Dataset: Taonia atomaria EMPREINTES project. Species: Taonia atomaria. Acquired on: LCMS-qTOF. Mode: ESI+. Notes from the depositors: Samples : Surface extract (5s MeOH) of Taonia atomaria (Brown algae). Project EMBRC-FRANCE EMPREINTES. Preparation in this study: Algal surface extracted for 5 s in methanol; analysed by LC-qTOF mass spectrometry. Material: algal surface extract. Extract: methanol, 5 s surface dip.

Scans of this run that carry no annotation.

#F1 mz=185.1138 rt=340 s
84.961 100
97.969 8
98.985 26
102.971 13
108.958 7
113.963 6
120.980 19
125.986 8
131.973 8
138.990 90
143.996 5
157.001 14
162.006 19
174.984 8

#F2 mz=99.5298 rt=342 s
55.059 9
56.969 62
59.053 30
60.049 100
74.978 6
80.975 3
96.010 2
97.008 16

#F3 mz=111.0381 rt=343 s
53.044 8
55.059 15
56.969 100
67.057 29
70.043 16
70.076 5
80.036 15
87.005 36
96.011 78
97.029 15
105.015 12
108.959 14

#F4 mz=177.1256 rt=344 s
56.969 4
59.053 4
63.006 5
72.989 4
78.999 25
97.008 100
106.992 78
116.976 34
125.002 45
130.007 5
134.986 4
143.012 3
148.017 7
152.996 4

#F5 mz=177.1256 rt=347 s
56.969 5
59.053 7
63.006 5
72.989 5
78.999 27
88.983 3
97.008 100
106.992 83
116.976 37
125.002 47
130.007 6
134.986 3
148.017 8
152.996 5

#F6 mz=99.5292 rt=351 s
55.059 7
56.969 64
59.053 47
60.049 100
70.069 4
74.978 4
80.976 4
97.007 7

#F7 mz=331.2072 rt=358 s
98.985 4
105.034 6
215.021 3
222.959 2
236.950 2
240.970 3
254.959 2
260.999 2
264.946 3
282.953 2
288.996 3
307.169 1
329.195 14
331.210 100

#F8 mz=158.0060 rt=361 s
56.969 100
58.070 53
85.067 7
97.009 42
97.992 10
105.038 8
106.992 22
113.036 11
114.043 7
122.041 7
123.116 7
125.002 35
131.085 7
134.012 11

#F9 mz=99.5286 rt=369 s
55.058 7
56.969 32
59.053 35
60.048 100
61.043 4
71.052 2
74.978 3
80.975 3
83.088 5
97.008 6

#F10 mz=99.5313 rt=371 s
55.059 10
56.969 55
59.054 53
60.049 100
70.068 3
81.072 3
97.010 10

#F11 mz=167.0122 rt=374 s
84.961 87
93.986 13
102.991 13
111.995 51
118.035 13
120.032 15
121.000 59
122.019 16
127.123 16
138.991 100
146.029 22
148.017 20
150.013 15
162.006 18

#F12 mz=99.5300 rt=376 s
55.059 7
56.969 44
58.033 3
59.054 46
60.049 100
61.032 3
74.979 2
81.072 4
92.987 2
97.009 6
